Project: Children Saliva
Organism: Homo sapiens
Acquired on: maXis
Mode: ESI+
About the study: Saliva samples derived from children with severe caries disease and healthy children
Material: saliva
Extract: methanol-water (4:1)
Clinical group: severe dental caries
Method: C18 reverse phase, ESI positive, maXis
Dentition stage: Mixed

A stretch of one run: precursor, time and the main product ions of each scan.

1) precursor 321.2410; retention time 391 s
mz <- c(79.0213, 95.0824, 178.1316, 181.0839, 193.0647, 212.0625, 274.9268, 281.2027, 285.1115, 319.2289, 321.2390)
intensity <- c(676, 232, 406, 695, 367, 322, 418, 328, 251, 509, 9999)

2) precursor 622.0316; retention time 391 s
mz <- c(99.1191, 227.9209, 267.9411, 290.9366, 294.0006, 321.2406, 331.9549, 351.9637, 393.9751, 413.9712, 435.8164, 455.9844, 478.9976, 622.0298)
intensity <- c(556, 876, 887, 627, 674, 1455, 823, 763, 674, 556, 532, 627, 663, 9999)

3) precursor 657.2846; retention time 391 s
mz <- c(212.0164, 268.0432, 286.0538, 287.0589, 454.2412, 455.2458, 456.2496)
intensity <- c(456, 1254, 4045, 413, 9999, 2210, 636)

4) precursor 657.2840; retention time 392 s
mz <- c(187.0223, 212.0152, 240.0526, 268.0427, 286.0525, 287.0518, 454.2415, 455.2450, 456.2401)
intensity <- c(421, 467, 611, 2187, 4860, 1007, 9999, 2771, 962)

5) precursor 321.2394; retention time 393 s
mz <- c(239.0572, 249.1534, 263.2396, 283.2444, 301.9315, 305.9083, 319.2520, 321.2431)
intensity <- c(1141, 954, 675, 407, 1012, 1083, 861, 9999)

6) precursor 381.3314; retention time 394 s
mz <- c(123.0347, 145.0957, 195.1221, 253.1450, 310.3012, 321.2403, 321.2830, 337.3027, 343.2243, 347.1750, 351.2602, 363.3174, 379.2754, 381.3299)
intensity <- c(790, 802, 755, 1132, 873, 1650, 920, 967, 884, 790, 861, 1415, 1498, 9999)

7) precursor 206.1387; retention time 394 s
mz <- c(164.9547, 171.1209, 173.0159, 188.1282, 203.0765, 206.1361)
intensity <- c(1443, 1874, 1393, 2202, 506, 9999)

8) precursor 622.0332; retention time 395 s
mz <- c(115.9641, 170.9710, 228.9008, 242.9263, 265.9621, 289.9414, 295.0279, 321.2391, 322.2412, 323.2137, 324.2223, 475.9928, 540.0087, 622.0275)
intensity <- c(389, 461, 393, 423, 427, 410, 558, 8246, 2617, 1556, 600, 448, 474, 9999)

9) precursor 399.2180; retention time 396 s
mz <- c(139.0436, 159.0105, 271.1259, 313.1856, 313.2223, 314.1914, 321.2466, 323.2173, 328.0629, 343.2260, 360.2337, 397.3119, 397.3444, 399.2203)
intensity <- c(199, 1139, 225, 622, 264, 398, 243, 246, 178, 335, 206, 222, 201, 9999)

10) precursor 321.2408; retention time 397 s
mz <- c(99.1162, 133.0303, 177.1695, 196.9763, 212.1484, 217.1553, 242.2140, 249.2206, 257.2466, 266.1721, 300.1475, 319.2379, 319.2972, 321.2404)
intensity <- c(1312, 2407, 1666, 1157, 1065, 1250, 1744, 1404, 1003, 941, 787, 3318, 1559, 9999)

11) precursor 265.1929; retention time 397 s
mz <- c(83.0854, 97.0051, 109.1025, 129.9950, 179.1865, 187.1136, 229.1238, 249.2683, 259.1678)
intensity <- c(959, 9999, 1484, 1109, 1748, 1184, 451, 1730, 1354)

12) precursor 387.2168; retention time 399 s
mz <- c(124.0592, 175.0733, 175.1146, 225.0470, 226.9935, 251.0350, 285.0193, 323.2869, 353.2891, 370.2203, 371.2152, 385.2939, 385.3395, 387.2142)
intensity <- c(991, 1018, 1582, 1155, 1169, 1114, 1128, 1582, 1059, 894, 1155, 9999, 1334, 3879)

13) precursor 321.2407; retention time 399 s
mz <- c(122.0667, 150.0647, 151.0405, 152.9461, 168.9640, 185.0061, 195.0969, 205.0551, 229.0707, 281.1958, 298.0713, 303.9073, 319.2285, 321.2390)
intensity <- c(501, 553, 317, 133, 752, 494, 471, 376, 582, 368, 442, 449, 457, 9999)

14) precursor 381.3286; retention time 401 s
mz <- c(109.1013, 169.1070, 171.1393, 172.9701, 240.9690, 307.2174, 312.1733, 321.2696, 338.2230, 343.1715, 343.2156, 355.1707, 379.2994, 381.3280)
intensity <- c(319, 637, 445, 565, 469, 300, 294, 523, 445, 661, 775, 457, 589, 9999)

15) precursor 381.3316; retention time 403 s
mz <- c(115.0811, 121.0613, 143.0147, 195.0977, 243.1644, 312.1682, 336.1734, 339.9722, 359.2228, 363.3127, 364.3130, 368.3266, 379.2582, 381.3315)
intensity <- c(1557, 1154, 1168, 807, 807, 2406, 904, 932, 1321, 1251, 1043, 946, 1015, 9999)

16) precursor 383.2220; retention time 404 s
mz <- c(97.0996, 175.9918, 272.9954, 312.1694, 316.2200, 325.1791, 343.1921, 345.3151, 346.1199, 354.2399, 355.0199, 360.2511, 360.8580, 381.3293)
intensity <- c(1775, 1798, 1258, 1280, 1662, 1304, 2224, 1213, 2135, 2673, 1798, 2090, 1820, 9999)

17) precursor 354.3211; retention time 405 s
mz <- c(98.0631, 130.9958, 131.1014, 223.0063, 238.9372, 257.8177, 295.2701, 313.2900, 315.1793, 331.3010, 339.2453, 352.0778, 352.3016, 352.3535)
intensity <- c(2046, 1867, 2558, 1330, 1944, 1253, 1713, 3351, 1253, 9999, 1304, 1636, 2046, 1969)

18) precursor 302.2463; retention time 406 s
mz <- c(117.0001, 135.0111, 184.1368, 193.2020, 208.8856, 264.2506, 266.2384, 300.1855, 300.2283, 300.2878, 302.2481)
intensity <- c(9999, 9594, 2087, 1557, 1838, 2274, 2368, 1152, 1184, 1433, 7724)

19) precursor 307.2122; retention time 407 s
mz <- c(81.0704, 97.1019, 102.9754, 155.0143, 171.0112, 223.1156, 266.7736, 291.2624, 305.2511, 307.2133)
intensity <- c(2915, 2485, 1714, 1971, 4628, 2800, 2029, 2257, 4199, 9999)

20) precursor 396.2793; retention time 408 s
mz <- c(103.0207, 158.0093, 172.9292, 175.0416, 175.1158, 184.0717, 193.0544, 264.2718, 289.1778, 292.2278, 361.2414, 362.2423, 377.1681, 396.2772)
intensity <- c(6650, 2123, 2123, 8847, 2123, 2199, 5829, 4016, 1969, 2071, 9999, 2480, 2455, 3325)

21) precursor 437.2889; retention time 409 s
mz <- c(145.0292, 159.0119, 186.9321, 194.0532, 212.0317, 230.0468, 247.9899, 294.1409, 353.0815, 358.2157, 361.2433, 402.3476, 421.2506, 437.2858)
intensity <- c(1344, 1426, 1229, 1213, 1213, 1197, 1262, 1361, 1361, 1295, 3852, 1606, 1311, 9999)

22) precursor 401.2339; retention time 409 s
mz <- c(97.1036, 129.0597, 184.0678, 217.0733, 290.1801, 299.1945, 313.1700, 317.1446, 344.2151, 344.2440, 385.2647, 399.2210, 399.3139, 401.2386)
intensity <- c(2395, 1316, 1426, 1389, 1590, 1590, 1572, 1755, 1682, 1389, 1371, 6581, 1609, 9999)

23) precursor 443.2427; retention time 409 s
mz <- c(105.0171, 158.0903, 167.1122, 219.8589, 260.1592, 287.1451, 382.2711, 383.3311, 385.2063, 385.2710, 386.2035, 423.3541, 441.3149, 443.2423)
intensity <- c(536, 519, 427, 548, 432, 467, 478, 421, 2629, 421, 807, 456, 484, 9999)

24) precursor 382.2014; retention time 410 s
mz <- c(103.0270, 175.0672, 193.0549, 222.1606, 269.0797, 280.0595, 298.2362, 329.2791, 335.1698, 359.2047, 362.2402, 363.2864, 380.2950, 382.1974)
intensity <- c(3136, 3248, 2879, 3652, 2620, 2695, 2584, 3579, 3838, 2657, 2989, 2952, 2952, 9999)

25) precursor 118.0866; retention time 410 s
mz <- c(108.9100, 118.0861)
intensity <- c(1338, 9999)

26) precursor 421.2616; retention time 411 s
mz <- c(127.0182, 128.0267, 159.0088, 175.0406, 187.9801, 193.0450, 200.0659, 209.0908, 217.0483, 360.2158, 361.2379, 399.2000, 404.2463, 421.2606)
intensity <- c(5292, 5146, 3300, 9999, 4853, 4951, 4174, 3835, 4758, 3542, 7231, 3640, 3252, 3447)

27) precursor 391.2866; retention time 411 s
mz <- c(120.9933, 177.0926, 207.0939, 225.0362, 243.1314, 283.1474, 289.1830, 291.2007, 291.7937, 307.1948, 311.2681, 373.2661, 374.2774, 377.2346)
intensity <- c(9999, 5976, 7304, 3008, 3593, 6718, 6796, 5195, 3203, 5468, 3203, 4843, 6952, 3672)

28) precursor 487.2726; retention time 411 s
mz <- c(123.0431, 177.1444, 179.1108, 230.1338, 309.2438, 353.2638, 391.2920, 416.3528, 431.1758, 432.1593, 466.1599, 485.1141, 485.2654, 487.2680)
intensity <- c(799, 992, 1404, 1041, 1053, 1211, 1235, 1211, 1452, 823, 1174, 1126, 944, 9999)

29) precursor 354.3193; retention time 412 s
mz <- c(117.0860, 245.2193, 255.1523, 257.8663, 262.2237, 307.2876, 313.2890, 315.0949, 331.2025, 331.3022, 332.2998, 350.3183, 352.3177, 354.3164)
intensity <- c(2773, 3193, 2605, 2688, 1625, 2016, 7870, 2578, 2492, 4790, 2464, 1848, 5043, 9999)

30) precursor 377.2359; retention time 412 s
mz <- c(119.0171, 120.9953, 139.0038, 165.0036, 169.1992, 191.0379, 192.0412, 193.0332, 209.0484, 210.0471, 307.1894, 308.1970, 343.2151, 348.1594)
intensity <- c(8769, 6503, 1434, 861, 891, 9999, 1578, 1343, 2583, 820, 2080, 1301, 1014, 830)

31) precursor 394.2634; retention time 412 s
mz <- c(83.0785, 89.0053, 119.0132, 123.0403, 139.0036, 140.9999, 184.0709, 191.0378, 264.2647, 289.1815, 299.9601, 307.1958, 308.1955, 377.2370)
intensity <- c(3796, 3833, 6126, 3399, 3321, 3597, 3518, 4506, 5969, 7113, 3478, 9999, 6996, 4981)

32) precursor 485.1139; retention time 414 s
mz <- c(153.0561, 163.0682, 167.0629, 180.1456, 209.0621, 225.0644, 227.1385, 239.1395, 243.0660, 243.0927, 407.2964, 470.3444, 483.2691, 485.1184)
intensity <- c(2690, 1175, 1482, 1047, 1208, 1288, 1175, 1545, 1659, 1368, 1401, 1610, 1981, 9999)

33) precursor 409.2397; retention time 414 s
mz <- c(169.0293, 184.0698, 185.0777, 191.0202, 242.1995, 264.2659, 265.2708, 282.1271, 312.1764, 328.7958, 365.1461, 367.2139, 368.3860, 409.2415)
intensity <- c(5165, 8617, 2973, 2252, 2673, 8710, 2612, 4113, 6005, 2673, 2342, 3484, 3303, 9999)

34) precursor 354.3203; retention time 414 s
mz <- c(110.1078, 111.1146, 149.0298, 156.1366, 207.1085, 233.1281, 303.1822, 304.1959, 331.3010, 332.2135, 332.3130, 333.2182, 352.2249, 354.3217)
intensity <- c(2020, 2376, 1881, 2832, 2158, 1861, 3901, 1900, 9999, 6318, 1941, 1881, 2099, 3247)

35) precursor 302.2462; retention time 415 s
mz <- c(81.0693, 152.8928, 183.1711, 186.0268, 207.1018, 208.0229, 219.2031, 285.2915, 298.1421, 300.2659, 302.2421)
intensity <- c(1049, 790, 914, 259, 1148, 938, 642, 938, 1272, 1062, 9999)

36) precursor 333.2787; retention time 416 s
mz <- c(77.0045, 147.0599, 149.0274, 167.0338, 225.1100, 268.1679, 272.8820, 290.1780, 310.2115, 331.1604, 331.2220, 333.2738)
intensity <- c(1808, 986, 6039, 1644, 1192, 1082, 918, 712, 795, 438, 1343, 9999)

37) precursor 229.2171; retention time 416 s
mz <- c(89.0601, 101.0614, 102.0618, 103.0770, 104.0775, 114.9734, 116.9548, 117.0877, 149.1336, 153.1271, 188.1718, 191.1845, 204.9664, 229.2180)
intensity <- c(1932, 503, 304, 984, 354, 449, 212, 255, 294, 230, 244, 241, 400, 9999)

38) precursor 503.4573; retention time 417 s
mz <- c(110.0669, 123.1180, 235.1263, 328.2797, 340.2324, 357.1990, 430.3669, 447.3141, 456.2235, 488.3511, 501.2704, 501.3535, 501.4390, 503.4572)
intensity <- c(443, 1567, 394, 384, 506, 394, 1514, 467, 375, 491, 496, 676, 637, 9999)

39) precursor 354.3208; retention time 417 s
mz <- c(82.0327, 99.0602, 101.0375, 149.0201, 201.2039, 292.1944, 313.2847, 331.3010, 331.3316, 332.2271, 332.3029, 335.2188, 352.3320, 354.3200)
intensity <- c(3379, 2783, 3161, 2649, 2893, 2729, 4404, 4404, 4162, 3108, 8622, 5703, 4025, 9999)

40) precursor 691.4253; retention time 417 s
mz <- c(134.0828, 184.0779, 283.2957, 301.1394, 353.2758, 357.2061, 358.2156, 393.3066, 395.2417, 415.2128, 524.4738, 607.0072, 613.1025, 669.2193)
intensity <- c(1527, 1023, 1376, 1158, 1074, 9999, 3288, 1107, 1225, 1308, 1023, 1594, 1544, 1376)

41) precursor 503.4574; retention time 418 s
mz <- c(117.0974, 123.1133, 149.1352, 180.1353, 216.0386, 333.0752, 333.2038, 364.3327, 402.3748, 430.3672, 431.3696, 432.3660, 434.1855, 503.4560)
intensity <- c(577, 673, 409, 418, 464, 496, 428, 614, 637, 1860, 723, 478, 455, 9999)

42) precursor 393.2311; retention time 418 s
mz <- c(76.0760, 102.9875, 135.0111, 139.0066, 169.1963, 184.0714, 188.0297, 193.0164, 194.0193, 207.0342, 225.0439, 264.2707, 289.1874, 359.2048)
intensity <- c(1166, 2202, 9999, 1025, 1896, 1578, 1119, 1131, 931, 5995, 1366, 1366, 942, 1284)

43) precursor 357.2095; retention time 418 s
mz <- c(112.1216, 125.0907, 267.2629, 317.2101, 331.2990, 332.2144, 332.3020, 334.3132, 336.3054, 337.2169, 337.3296, 342.2447, 355.2807, 355.3163)
intensity <- c(3661, 4098, 4319, 4427, 4592, 3990, 9400, 5575, 3496, 2733, 3773, 3061, 3171, 9999)

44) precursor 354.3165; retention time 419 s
mz <- c(111.0545, 113.0769, 127.1388, 147.0814, 207.2617, 254.9491, 313.2769, 314.2933, 319.2955, 331.2990, 332.3109, 335.2827, 352.3260, 354.3195)
intensity <- c(1398, 1522, 1460, 2245, 1334, 1507, 1272, 1632, 1492, 9999, 1883, 1382, 2057, 9794)

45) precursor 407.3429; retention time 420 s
mz <- c(184.0733, 185.0761, 247.2433, 263.2064, 264.2676, 265.2623, 280.2624, 301.0188, 345.1173, 367.2351, 367.2729, 369.2439, 389.2841, 398.8401)
intensity <- c(9999, 1108, 961, 1068, 9106, 1615, 881, 1322, 1509, 1669, 1415, 1322, 1282, 2096)

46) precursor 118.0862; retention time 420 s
mz <- c(118.0845)
intensity <- c(9999)

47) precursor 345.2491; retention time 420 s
mz <- c(85.0984, 102.9831, 103.0035, 120.9700, 120.9932, 121.0239, 149.1290, 163.9005, 167.1756, 215.1090, 241.2156, 260.8830, 328.2669, 343.2601)
intensity <- c(1793, 4011, 1269, 1404, 9999, 1506, 1675, 1150, 1201, 1523, 1049, 931, 1218, 2622)

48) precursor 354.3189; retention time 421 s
mz <- c(111.1112, 133.0985, 135.1035, 167.1005, 195.0941, 245.2264, 255.1714, 264.0570, 314.2918, 315.1635, 331.2993, 332.3022, 352.3281, 354.3167)
intensity <- c(1233, 1273, 1233, 1116, 1128, 1417, 1260, 1233, 1378, 1155, 5317, 2846, 1561, 9999)

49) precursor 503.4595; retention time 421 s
mz <- c(123.1191, 138.1207, 159.9475, 167.1056, 204.1078, 221.1118, 229.1309, 257.2139, 281.9637, 364.3232, 365.3256, 430.3729, 431.3638, 503.4567)
intensity <- c(1772, 716, 694, 605, 679, 650, 850, 716, 628, 776, 613, 879, 1196, 9999)

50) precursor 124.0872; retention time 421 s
mz <- c(123.1181, 123.9610, 124.0337, 124.0866)
intensity <- c(2107, 959, 769, 9999)

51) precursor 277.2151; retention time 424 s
mz <- c(263.2381, 277.2126)
intensity <- c(939, 9999)

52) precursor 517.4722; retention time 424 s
mz <- c(123.1175, 164.0723, 180.1343, 237.2218, 261.2172, 304.2343, 315.1776, 361.3024, 442.3756, 443.3715, 444.3820, 457.3416, 515.4619, 517.4669)
intensity <- c(2012, 724, 1165, 780, 1212, 827, 761, 724, 1372, 1362, 1344, 705, 7529, 9999)

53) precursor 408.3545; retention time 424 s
mz <- c(123.0060, 135.0145, 167.0113, 184.0709, 184.1181, 191.1840, 196.9843, 209.0577, 222.1136, 264.2714, 265.2687, 273.2111, 367.2270, 368.3829)
intensity <- c(1433, 1433, 1616, 9999, 1981, 1265, 1860, 1494, 1372, 5668, 2180, 1356, 1586, 2042)

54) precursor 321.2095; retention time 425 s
mz <- c(85.1027, 97.1003, 101.0590, 102.9857, 120.9953, 121.1040, 135.0097, 136.0091, 169.1981, 245.2411, 254.9751, 278.2460, 289.1809, 321.2050)
intensity <- c(778, 699, 1142, 2578, 3061, 1014, 9999, 846, 1349, 709, 797, 1043, 1210, 1122)

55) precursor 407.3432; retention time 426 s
mz <- c(85.1003, 86.0986, 103.0166, 184.0715, 193.1918, 201.1818, 264.2701, 265.2730, 383.8226, 386.2546, 389.3070, 398.8480, 399.8572, 405.2705)
intensity <- c(1248, 1061, 1262, 9999, 1248, 961, 5781, 2309, 990, 1191, 1119, 1047, 1004, 1306)

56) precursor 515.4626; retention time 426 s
mz <- c(87.0528, 98.0914, 108.0938, 172.1127, 186.2222, 197.2345, 206.1470, 442.2425, 442.3634, 443.3697, 444.3805, 445.3903, 454.2518, 481.3863)
intensity <- c(6483, 6544, 6483, 4753, 5432, 7160, 6666, 7221, 9566, 6544, 8269, 9999, 6666, 5061)

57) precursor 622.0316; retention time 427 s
mz <- c(118.0910, 219.1830, 223.9793, 229.9225, 237.0316, 245.9318, 248.9705, 248.9931, 274.9260, 289.9451, 296.1411, 331.9564, 352.9457, 622.0324)
intensity <- c(652, 884, 757, 742, 727, 959, 1147, 749, 1005, 765, 674, 1282, 704, 9999)

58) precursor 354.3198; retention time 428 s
mz <- c(85.0477, 111.0843, 112.1207, 129.0693, 130.0679, 131.0887, 147.0805, 149.1257, 313.2961, 314.2975, 331.2982, 333.3112, 338.3372, 354.3161)
intensity <- c(1257, 1010, 909, 864, 864, 2693, 976, 875, 3244, 887, 4421, 1010, 1874, 9999)

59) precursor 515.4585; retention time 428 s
mz <- c(87.0445, 110.0612, 123.1153, 212.0999, 331.2374, 426.1033, 442.2460, 442.3685, 444.3820, 445.2508, 451.3200, 456.2347, 482.8256, 515.4565)
intensity <- c(657, 536, 1991, 549, 542, 727, 1193, 823, 1225, 542, 536, 574, 574, 9999)

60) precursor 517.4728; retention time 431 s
mz <- c(123.1171, 196.1258, 242.0766, 259.1113, 379.3353, 442.3633, 444.3796, 445.3853, 455.3008, 459.2525, 499.0379, 515.4550, 515.5103, 517.4731)
intensity <- c(956, 463, 469, 537, 531, 1787, 925, 687, 612, 600, 481, 5854, 494, 9999)

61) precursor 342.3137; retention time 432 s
mz <- c(149.1306, 185.0214, 247.2394, 265.2499, 282.2784, 283.2812, 284.2824)
intensity <- c(468, 655, 1124, 1545, 9999, 2123, 665)

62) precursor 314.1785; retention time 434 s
mz <- c(99.0491, 113.1236, 145.9904, 146.9916, 161.0781, 167.1750, 170.8607, 197.8589, 244.8940, 273.1313, 295.2491, 297.2665, 312.3614, 314.1810)
intensity <- c(501, 709, 3227, 766, 644, 415, 644, 587, 623, 580, 845, 422, 415, 9999)

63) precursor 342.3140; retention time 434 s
mz <- c(111.1214, 121.1059, 125.0975, 149.1250, 167.1405, 172.0015, 175.1176, 247.2429, 265.2521, 282.2809, 283.2545, 283.2901, 299.1929, 340.3964)
intensity <- c(1676, 851, 1181, 1208, 1278, 1030, 920, 1333, 1799, 9999, 1222, 934, 632, 1003)

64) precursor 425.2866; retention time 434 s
mz <- c(120.9976, 203.0766, 226.9066, 251.1952, 295.2458, 307.1889, 329.1741, 360.1819, 369.1246, 385.2775, 389.2807, 397.2293, 410.9469, 425.2898)
intensity <- c(1293, 606, 590, 606, 695, 889, 646, 662, 590, 848, 1389, 630, 816, 9999)

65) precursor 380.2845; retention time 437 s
mz <- c(98.0594, 102.9843, 120.9784, 120.9954, 193.0543, 195.0601, 304.2627, 307.1927, 308.1799, 361.1981, 361.2710, 363.2666, 365.2695, 378.3158)
intensity <- c(1631, 2104, 1579, 3509, 1281, 1438, 1526, 9999, 1561, 2104, 1737, 4086, 1579, 2069)

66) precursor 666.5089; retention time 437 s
mz <- c(133.0329, 153.0878, 329.1716, 330.1786, 357.2083, 383.2239, 384.2220, 385.2373, 386.2370, 387.2234, 387.2493)
intensity <- c(452, 457, 2727, 872, 461, 3354, 1384, 9999, 1568, 600, 411)

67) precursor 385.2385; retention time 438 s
mz <- c(111.0452, 137.1364, 151.1749, 174.0049, 186.9971, 215.0127, 282.3156, 283.2629, 301.2498, 329.1797, 370.3048, 379.2514, 383.2195, 385.2435)
intensity <- c(1277, 1306, 1141, 1186, 1306, 1096, 1201, 976, 991, 3259, 1036, 976, 4038, 9999)

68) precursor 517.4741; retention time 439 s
mz <- c(123.1166, 124.1181, 172.1163, 262.1855, 333.3073, 361.3120, 378.3345, 442.3686, 443.3739, 444.3798, 445.3886, 515.2601, 515.4532, 517.4729)
intensity <- c(1113, 496, 210, 196, 225, 309, 471, 265, 342, 1495, 320, 200, 1406, 9999)

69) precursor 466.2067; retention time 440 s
mz <- c(141.0868, 163.1443, 233.1484, 254.0866, 278.0356, 278.1699, 295.0757, 338.2022, 372.7089, 373.1133, 386.2438, 426.1674, 464.4865, 466.2037)
intensity <- c(752, 823, 635, 787, 529, 940, 729, 517, 705, 799, 505, 693, 623, 9999)

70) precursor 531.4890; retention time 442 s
mz <- c(123.1148, 124.1184, 168.1045, 233.1928, 244.1667, 245.0763, 320.8797, 372.8135, 405.3109, 432.3867, 458.3985, 459.4041, 475.1443, 531.4911)
intensity <- c(1511, 608, 724, 576, 638, 756, 716, 576, 631, 561, 2406, 2477, 810, 9999)

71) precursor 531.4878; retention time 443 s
mz <- c(95.0869, 110.0615, 123.1138, 178.0907, 235.1678, 289.2093, 315.1582, 350.3463, 390.3559, 458.4017, 459.4065, 491.1518, 529.4753, 531.4891)
intensity <- c(509, 432, 571, 417, 391, 442, 396, 468, 499, 2490, 525, 550, 751, 9999)

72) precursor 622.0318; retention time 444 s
mz <- c(195.1752, 202.1209, 224.0817, 246.9165, 252.9263, 287.9572, 321.2442, 321.3787, 325.3332, 330.9452, 348.3005, 373.9685, 540.0073, 622.0299)
intensity <- c(502, 665, 677, 578, 589, 461, 1178, 659, 578, 618, 578, 869, 1260, 9999)

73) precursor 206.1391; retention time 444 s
mz <- c(86.0585, 166.0906, 206.1408)
intensity <- c(3222, 3088, 9999)

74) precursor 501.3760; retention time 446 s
mz <- c(123.1182, 163.0712, 164.0659, 178.0882, 179.1077, 207.0976, 277.0394, 363.2831, 393.3016, 430.3697, 431.3607, 469.3479, 469.3900, 470.3723)
intensity <- c(1487, 9999, 1920, 1183, 1194, 2365, 1218, 1780, 9096, 2154, 1124, 6391, 1627, 2447)

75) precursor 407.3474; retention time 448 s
mz <- c(97.0902, 104.1021, 184.0727, 185.0829, 247.2089, 264.2644, 265.2681, 265.9002, 302.8218, 355.3390, 363.2330, 364.3031, 387.3228, 399.8500)
intensity <- c(1046, 1400, 9999, 2199, 954, 8432, 1277, 1046, 1123, 1092, 1200, 1169, 1046, 1031)

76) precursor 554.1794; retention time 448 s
mz <- c(207.0319, 223.0650, 225.0445, 266.9983, 281.0527, 285.0095, 297.0864, 298.0848, 299.0629, 355.0680, 356.0727, 371.1022, 372.1027, 373.0971)
intensity <- c(1725, 2780, 720, 1188, 1202, 1593, 837, 716, 1517, 4421, 914, 9999, 2566, 1824)

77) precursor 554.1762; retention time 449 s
mz <- c(207.0305, 223.0651, 224.0629, 225.0426, 267.0012, 281.0501, 285.0082, 297.0817, 299.0618, 355.0716, 356.0667, 371.1013, 372.1006, 373.1021)
intensity <- c(1163, 5263, 943, 2301, 1148, 2074, 2242, 1499, 2566, 5732, 1804, 9999, 3879, 1537)

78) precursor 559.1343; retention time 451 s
mz <- c(124.0831, 137.0934, 229.0040, 243.1712, 301.2180, 302.2184, 337.2790, 355.0680, 373.1017, 374.0893, 439.3398, 440.3367, 487.3782, 557.3020)
intensity <- c(3054, 2996, 2737, 2824, 3083, 2967, 2708, 3054, 9999, 6166, 6137, 2967, 4062, 3978)

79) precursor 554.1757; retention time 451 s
mz <- c(223.0618, 226.0474, 258.2473, 266.9986, 281.0526, 299.0603, 301.2096, 313.2087, 355.0633, 357.0642, 371.0986, 372.1020, 373.1043, 552.3583)
intensity <- c(5698, 1750, 1750, 4267, 2876, 1732, 9516, 3501, 2856, 3269, 9999, 2802, 4482, 2375)

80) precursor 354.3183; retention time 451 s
mz <- c(77.0060, 113.1370, 117.0723, 129.0897, 139.1441, 145.1068, 181.0494, 309.2812, 313.2904, 314.1804, 319.2132, 331.3110, 332.3161, 335.3301)
intensity <- c(2665, 2048, 2887, 2147, 1975, 2296, 1999, 2172, 4023, 2962, 1926, 9999, 2221, 2814)

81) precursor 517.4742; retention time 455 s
mz <- c(123.1135, 251.0449, 307.1087, 363.1730, 378.3382, 380.3510, 416.3882, 444.3851, 446.3943, 475.2971, 476.2996, 476.3243, 515.3856, 517.4728)
intensity <- c(1306, 1166, 1194, 2629, 615, 524, 585, 2040, 763, 2157, 688, 857, 1418, 9999)

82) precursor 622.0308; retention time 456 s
mz <- c(271.9330, 287.9530, 291.9381, 329.9639, 351.2886, 391.9788, 393.9730, 443.3550, 540.0049, 545.4004, 558.0167, 619.1936, 619.4194, 622.0267)
intensity <- c(826, 1196, 900, 738, 1174, 664, 1218, 723, 1645, 1019, 760, 664, 664, 9999)

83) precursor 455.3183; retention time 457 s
mz <- c(117.0706, 168.0960, 193.0800, 196.9449, 213.9464, 287.1422, 299.2557, 314.1504, 385.3346, 436.3697, 438.3884, 453.2905, 453.3560, 455.3192)
intensity <- c(493, 479, 597, 473, 519, 630, 591, 433, 493, 433, 624, 1090, 795, 9999)

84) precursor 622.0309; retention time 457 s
mz <- c(117.9573, 145.1201, 269.9347, 270.9240, 283.1504, 333.9435, 359.2023, 455.3204, 476.0004, 519.2625, 530.3220, 545.3931, 591.3708, 622.0278)
intensity <- c(576, 644, 525, 713, 663, 601, 550, 507, 738, 538, 669, 569, 519, 9999)

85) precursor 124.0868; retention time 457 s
mz <- c(123.0874, 123.1202, 124.0373, 124.0872)
intensity <- c(175, 1976, 917, 9999)

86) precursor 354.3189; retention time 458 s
mz <- c(107.0839, 109.1001, 125.0558, 125.1314, 147.0850, 193.1967, 198.8877, 228.1155, 239.2255, 283.2540, 313.2881, 331.3004, 332.3044, 354.3181)
intensity <- c(755, 861, 679, 984, 679, 927, 822, 822, 898, 832, 2151, 7245, 3183, 9999)

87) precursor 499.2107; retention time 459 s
mz <- c(187.0219, 227.0398, 258.0055, 288.0150, 304.0110, 305.0163, 306.0079, 313.0141, 331.0213, 472.1995, 473.1955, 497.2787)
intensity <- c(1304, 937, 432, 1651, 9999, 807, 1092, 834, 991, 920, 450, 936)

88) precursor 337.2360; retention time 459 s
mz <- c(83.0769, 97.1004, 111.1201, 115.9762, 168.9802, 175.1616, 179.1407, 185.0115, 301.2459, 301.8621, 317.2776, 319.2960, 333.9522, 337.2352)
intensity <- c(511, 1004, 1021, 1012, 851, 613, 511, 570, 673, 460, 749, 1140, 579, 9999)

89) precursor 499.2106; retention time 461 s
mz <- c(187.0250, 227.0369, 243.0013, 258.0063, 260.0148, 288.0198, 304.0105, 305.0085, 306.0174, 313.0103, 331.0171, 472.1936, 497.2757)
intensity <- c(1330, 758, 517, 1107, 416, 1833, 9999, 1428, 1321, 1044, 1208, 1411, 1373)

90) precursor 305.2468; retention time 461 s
mz <- c(179.1725, 227.8414, 262.1742, 263.1952, 271.0063, 276.0485, 281.9111, 287.2029, 292.1233, 303.2938, 305.2422)
intensity <- c(707, 1087, 2174, 951, 734, 3098, 1141, 1196, 2201, 2854, 9999)

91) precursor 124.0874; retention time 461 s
mz <- c(123.0915, 123.1511, 124.0366, 124.0671, 124.0879)
intensity <- c(837, 123, 1454, 590, 9999)
